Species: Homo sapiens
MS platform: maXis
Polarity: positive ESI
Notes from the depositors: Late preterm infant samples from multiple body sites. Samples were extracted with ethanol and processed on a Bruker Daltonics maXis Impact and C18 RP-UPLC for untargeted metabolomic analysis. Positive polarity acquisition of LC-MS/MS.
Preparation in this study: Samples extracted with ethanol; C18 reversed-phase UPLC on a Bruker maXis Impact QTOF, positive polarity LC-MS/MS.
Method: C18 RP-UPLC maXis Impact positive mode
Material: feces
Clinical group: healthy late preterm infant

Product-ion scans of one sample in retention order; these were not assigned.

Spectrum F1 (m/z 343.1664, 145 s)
105.0370 (999)
106.0407 (82)
149.0162 (53)
153.0631 (41)
154.0671 (35)
154.1657 (54)
163.0806 (948)
164.0823 (76)
181.0549 (49)
185.0881 (36)
193.1389 (152)
194.1450 (32)
211.1508 (296)

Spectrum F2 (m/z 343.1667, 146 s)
105.0369 (933)
106.0402 (66)
163.0815 (999)
164.0849 (104)
179.0101 (28)
181.0565 (100)
193.1378 (99)
198.1126 (43)
211.1516 (136)
215.0277 (33)
230.0824 (29)
231.0629 (42)
291.0477 (43)

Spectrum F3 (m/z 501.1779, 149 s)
153.0590 (28)
154.0658 (15)
170.0621 (14)
185.0879 (123)
186.0905 (34)
232.0736 (18)
237.0350 (14)
259.0804 (20)
268.0820 (25)
317.0965 (35)
369.1287 (13)
403.1064 (23)
471.1299 (15)
501.1778 (999)

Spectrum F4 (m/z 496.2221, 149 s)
115.0438 (55)
153.0604 (200)
154.0667 (73)
167.0755 (43)
170.0640 (51)
185.0877 (999)
186.0909 (98)
194.0631 (47)
197.0883 (80)
209.0887 (116)
227.0992 (101)
251.1358 (84)
268.0811 (46)
281.1110 (45)

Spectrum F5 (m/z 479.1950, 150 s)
153.0597 (270)
167.0768 (505)
178.0692 (279)
182.0642 (169)
185.0876 (871)
194.0643 (631)
195.0709 (259)
197.0883 (849)
209.0886 (999)
227.1003 (606)
251.1014 (285)
251.1355 (599)
263.1014 (370)
281.1128 (235)

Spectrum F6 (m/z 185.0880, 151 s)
95.0159 (348)
99.0481 (69)
109.0321 (90)
110.0397 (499)
111.0474 (444)
121.0436 (79)
125.0650 (917)
126.0674 (110)
127.0438 (478)
139.0440 (999)
140.0480 (91)
153.0600 (412)
154.0682 (486)
155.0401 (153)

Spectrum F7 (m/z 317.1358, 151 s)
105.0375 (377)
149.0652 (999)
150.0695 (111)
152.0524 (99)
166.0686 (86)
167.0762 (231)
178.0686 (233)
179.0406 (93)
182.0641 (464)
194.0641 (488)
197.0884 (445)
209.0887 (167)
235.1049 (83)
263.1013 (81)

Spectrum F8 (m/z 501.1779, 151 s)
153.0611 (35)
154.0676 (14)
159.0034 (15)
185.0876 (174)
186.0921 (24)
201.0148 (15)
219.0260 (16)
259.0747 (27)
268.0815 (24)
313.0690 (14)
317.0977 (39)
403.1095 (33)
445.1238 (16)
501.1780 (999)

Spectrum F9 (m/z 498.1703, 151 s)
115.0443 (43)
133.0544 (40)
153.0600 (161)
154.0679 (60)
167.0772 (39)
170.0635 (76)
185.0879 (999)
186.0918 (99)
194.0641 (40)
197.0898 (60)
209.0889 (91)
227.0999 (84)
268.0810 (43)
403.1062 (39)

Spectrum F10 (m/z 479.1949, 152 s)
153.0609 (250)
167.0765 (519)
178.0691 (242)
182.0641 (221)
185.0879 (999)
194.0644 (952)
195.0719 (287)
197.0877 (913)
209.0885 (999)
227.1001 (723)
251.1022 (343)
251.1355 (452)
263.1030 (327)
281.1127 (324)

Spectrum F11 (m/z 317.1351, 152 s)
105.0376 (325)
149.0652 (999)
150.0691 (115)
152.0535 (47)
167.0762 (102)
178.0684 (107)
179.0409 (50)
182.0638 (236)
183.0700 (47)
194.0652 (270)
195.0703 (41)
197.0878 (207)
209.0880 (64)
263.1027 (43)

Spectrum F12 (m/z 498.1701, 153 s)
115.0423 (66)
153.0603 (156)
154.0664 (83)
167.0773 (52)
170.0637 (59)
185.0878 (999)
186.0926 (85)
194.0655 (47)
197.0886 (43)
209.0867 (82)
227.1005 (79)
263.1016 (42)
283.1609 (47)
403.1069 (39)

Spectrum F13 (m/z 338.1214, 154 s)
105.0396 (388)
131.0067 (386)
149.0176 (718)
151.0120 (377)
167.0280 (332)
169.0252 (290)
185.0887 (403)
191.0302 (285)
247.0591 (302)
338.1225 (999)

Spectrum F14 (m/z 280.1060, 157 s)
92.0534 (367)
95.0644 (44)
108.0487 (582)
109.0517 (41)
110.0645 (51)
122.0761 (76)
124.0919 (999)
125.0945 (77)
156.0180 (465)
157.0207 (41)
186.0411 (136)
204.0522 (593)
205.0541 (52)
213.1224 (179)

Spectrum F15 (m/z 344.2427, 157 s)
87.0478 (24)
89.0635 (999)
90.0675 (29)
105.0378 (471)
106.0422 (34)
133.0914 (769)
151.1042 (29)
153.0595 (65)
163.0825 (404)
164.0862 (36)
177.1194 (147)
185.0900 (38)
229.0844 (26)
327.2151 (94)

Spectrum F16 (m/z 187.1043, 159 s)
67.0585 (81)
77.0411 (58)
79.0586 (276)
81.0735 (332)
93.0742 (79)
95.0526 (80)
95.0891 (999)
96.0910 (79)
97.0691 (58)
105.0495 (74)
105.0738 (255)
123.0857 (665)
124.0883 (72)
133.0726 (65)

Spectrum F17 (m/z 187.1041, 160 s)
67.0587 (113)
79.0586 (217)
81.0740 (392)
91.0594 (79)
93.0742 (149)
95.0518 (90)
95.0899 (999)
96.0897 (53)
105.0498 (80)
105.0733 (239)
106.0778 (60)
123.0852 (644)
133.0681 (54)
167.1233 (123)

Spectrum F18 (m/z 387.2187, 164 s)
95.0893 (890)
113.0651 (126)
119.0894 (162)
121.1060 (118)
123.0856 (852)
135.1218 (257)
147.1240 (165)
149.1028 (750)
151.1562 (101)
161.1388 (235)
165.1345 (222)
179.1500 (144)
189.1352 (264)
207.1467 (999)

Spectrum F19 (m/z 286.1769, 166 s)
70.0690 (39)
126.0600 (166)
128.0755 (139)
144.0717 (486)
145.0753 (40)
154.0554 (64)
172.0675 (999)
173.0712 (95)
235.1550 (50)
240.1696 (60)
248.1566 (53)
253.1660 (65)
266.1624 (38)
284.1682 (75)

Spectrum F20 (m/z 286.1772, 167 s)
96.0770 (38)
126.0592 (114)
128.0762 (171)
142.0926 (95)
144.0715 (498)
149.0190 (53)
154.0575 (99)
172.0673 (999)
179.0787 (49)
235.1532 (81)
240.1712 (94)
266.1508 (53)
267.1810 (59)
284.1689 (80)

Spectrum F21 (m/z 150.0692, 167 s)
77.0427 (246)
91.0570 (38)
95.0528 (286)
105.0393 (999)
106.0417 (98)

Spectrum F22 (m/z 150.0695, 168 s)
77.0428 (182)
95.0540 (308)
95.0896 (47)
105.0405 (999)
106.0405 (85)

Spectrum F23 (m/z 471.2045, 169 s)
155.0771 (25)
181.0546 (43)
185.0512 (43)
203.0611 (27)
234.0963 (290)
235.1038 (62)
253.0991 (24)
259.0896 (49)
260.0983 (23)
277.1206 (28)
283.1653 (46)
440.1876 (42)
441.1904 (47)
471.2047 (999)

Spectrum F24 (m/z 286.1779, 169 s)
103.0578 (65)
107.0527 (309)
128.0760 (62)
135.0853 (156)
144.0708 (104)
154.0694 (87)
163.0820 (268)
167.0780 (999)
168.0830 (97)
172.0685 (200)
180.0869 (57)
195.1112 (145)
233.0786 (65)
284.1678 (98)

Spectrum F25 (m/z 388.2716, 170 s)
87.0492 (47)
89.0637 (999)
90.0661 (35)
107.0742 (26)
133.0915 (872)
134.0963 (56)
177.1200 (310)
178.1236 (23)
183.0803 (19)
221.1471 (29)
239.1597 (25)
283.1863 (33)
327.2142 (30)
371.2440 (124)

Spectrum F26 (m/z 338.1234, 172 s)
70.0690 (452)
84.0490 (289)
86.1004 (256)
105.0376 (224)
131.0067 (216)
149.0176 (431)
149.0688 (203)
167.0358 (217)
181.0572 (237)
181.1037 (999)
209.1024 (423)
215.0301 (240)
239.1826 (174)
338.1252 (556)

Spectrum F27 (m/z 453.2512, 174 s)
105.0385 (28)
116.0747 (22)
149.0680 (31)
165.0610 (31)
181.0584 (45)
215.1469 (26)
225.1184 (46)
265.1546 (31)
285.0766 (23)
435.1841 (41)
435.2404 (632)
436.2469 (118)
451.2338 (267)
453.2501 (999)

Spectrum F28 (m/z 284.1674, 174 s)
105.0394 (71)
131.0905 (84)
144.0717 (83)
167.0307 (66)
167.0769 (65)
172.0653 (72)
177.1464 (92)
197.0196 (85)
198.1581 (93)
215.0351 (86)
265.1542 (999)
266.1539 (176)
282.1538 (64)
284.1686 (315)

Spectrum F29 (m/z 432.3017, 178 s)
87.0477 (42)
89.0641 (830)
90.0681 (36)
107.0753 (36)
133.0920 (999)
134.0958 (46)
177.1202 (356)
221.1489 (60)
249.0763 (49)
283.1909 (35)
327.2145 (30)
371.2424 (30)
415.2750 (153)
416.2798 (27)

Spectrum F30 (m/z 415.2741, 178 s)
89.0640 (966)
90.0670 (87)
115.0445 (128)
123.1232 (282)
133.0928 (845)
134.0957 (89)
145.0558 (324)
159.0735 (155)
177.1201 (227)
202.1171 (999)
203.1213 (86)
216.1345 (518)
239.1357 (189)
249.0776 (115)
